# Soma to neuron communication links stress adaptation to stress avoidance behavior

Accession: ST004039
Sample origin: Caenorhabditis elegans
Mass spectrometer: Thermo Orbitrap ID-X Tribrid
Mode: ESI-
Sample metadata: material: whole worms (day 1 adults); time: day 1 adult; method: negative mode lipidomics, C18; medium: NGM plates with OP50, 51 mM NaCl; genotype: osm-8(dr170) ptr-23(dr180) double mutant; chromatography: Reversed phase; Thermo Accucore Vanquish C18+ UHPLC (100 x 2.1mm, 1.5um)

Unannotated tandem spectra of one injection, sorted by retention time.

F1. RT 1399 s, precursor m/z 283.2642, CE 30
283.183/1; 283.198/1; 283.264/100; 283.347/1

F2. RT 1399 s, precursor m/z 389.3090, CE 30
59.014/100; 143.991/2

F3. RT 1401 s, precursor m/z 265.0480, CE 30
51.735/8; 121.029/100; 146.792/8; 188.468/8

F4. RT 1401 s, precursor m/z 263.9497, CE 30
59.826/88; 67.414/81; 89.169/87; 89.705/91; 119.644/88; 137.175/100

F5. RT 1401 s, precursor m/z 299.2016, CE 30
59.014/56; 60.032/15; 194.854/14; 217.004/24; 299.202/100

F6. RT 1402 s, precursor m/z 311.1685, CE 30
51.013/19; 59.014/19; 61.988/19; 83.025/38; 127.156/18; 223.208/59; 242.791/17; 267.197/23; 311.169/100

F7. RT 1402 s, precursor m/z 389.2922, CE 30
59.014/100; 61.988/2; 143.992/4

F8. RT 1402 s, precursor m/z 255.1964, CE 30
255.163/1; 255.233/100

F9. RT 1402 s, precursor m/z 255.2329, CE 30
255.162/1; 255.233/100; 255.304/1

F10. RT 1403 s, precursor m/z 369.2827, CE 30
56.945/24; 59.014/83; 60.952/23; 61.988/32; 99.009/48; 146.966/31; 369.284/100

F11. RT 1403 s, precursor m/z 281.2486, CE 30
116.972/5; 281.249/100

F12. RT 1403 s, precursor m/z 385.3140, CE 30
238.917/43; 350.202/53; 369.283/100; 385.314/89

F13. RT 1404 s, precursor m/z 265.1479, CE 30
119.779/12; 121.029/100; 265.149/35

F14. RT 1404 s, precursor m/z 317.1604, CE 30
59.014/100; 146.967/26; 149.935/21; 234.977/36; 235.974/48

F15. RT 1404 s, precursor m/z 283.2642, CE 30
283.183/1; 283.198/1; 283.264/100; 283.330/1; 283.347/1

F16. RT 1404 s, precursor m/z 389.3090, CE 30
59.014/100; 143.991/4

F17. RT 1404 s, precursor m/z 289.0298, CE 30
59.014/100; 60.017/9; 61.988/5; 78.996/3; 101.977/3; 186.965/5; 204.975/8; 228.976/9; 229.981/3

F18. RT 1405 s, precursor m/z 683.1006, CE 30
78.403/83; 82.027/100; 95.324/94; 100.915/98; 521.877/92

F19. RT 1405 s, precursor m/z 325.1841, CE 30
54.026/21; 61.988/26; 165.095/21; 325.185/100

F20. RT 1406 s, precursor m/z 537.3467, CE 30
59.014/100; 61.989/61; 123.962/55; 146.965/58; 192.835/48; 203.836/56; 381.146/48; 477.328/73

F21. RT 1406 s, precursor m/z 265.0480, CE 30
51.184/10; 71.635/12; 121.030/100; 172.234/13

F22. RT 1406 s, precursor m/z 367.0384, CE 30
121.029/100; 141.018/12; 144.053/9; 203.032/54; 284.268/17

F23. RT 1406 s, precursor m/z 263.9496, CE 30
57.346/96; 59.127/89; 93.324/100; 116.324/89; 203.929/100

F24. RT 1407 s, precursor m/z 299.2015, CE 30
59.014/37; 99.890/17; 204.813/19; 217.002/27; 299.203/100

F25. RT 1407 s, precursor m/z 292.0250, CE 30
59.014/46; 61.985/17; 61.988/100; 128.134/17; 193.161/37; 207.191/17; 248.176/18; 248.203/76

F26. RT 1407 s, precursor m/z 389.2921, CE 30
59.014/100; 143.991/3

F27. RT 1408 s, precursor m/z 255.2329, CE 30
255.162/1; 255.233/100; 255.287/1; 255.303/1

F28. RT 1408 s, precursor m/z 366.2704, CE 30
59.014/24; 61.988/18; 77.093/14; 79.026/14; 119.947/41; 121.029/100; 203.034/36; 284.269/43; 308.968/15; 366.274/14

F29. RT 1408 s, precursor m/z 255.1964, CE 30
255.204/3; 255.233/100

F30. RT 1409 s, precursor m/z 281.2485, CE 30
116.972/5; 281.249/100
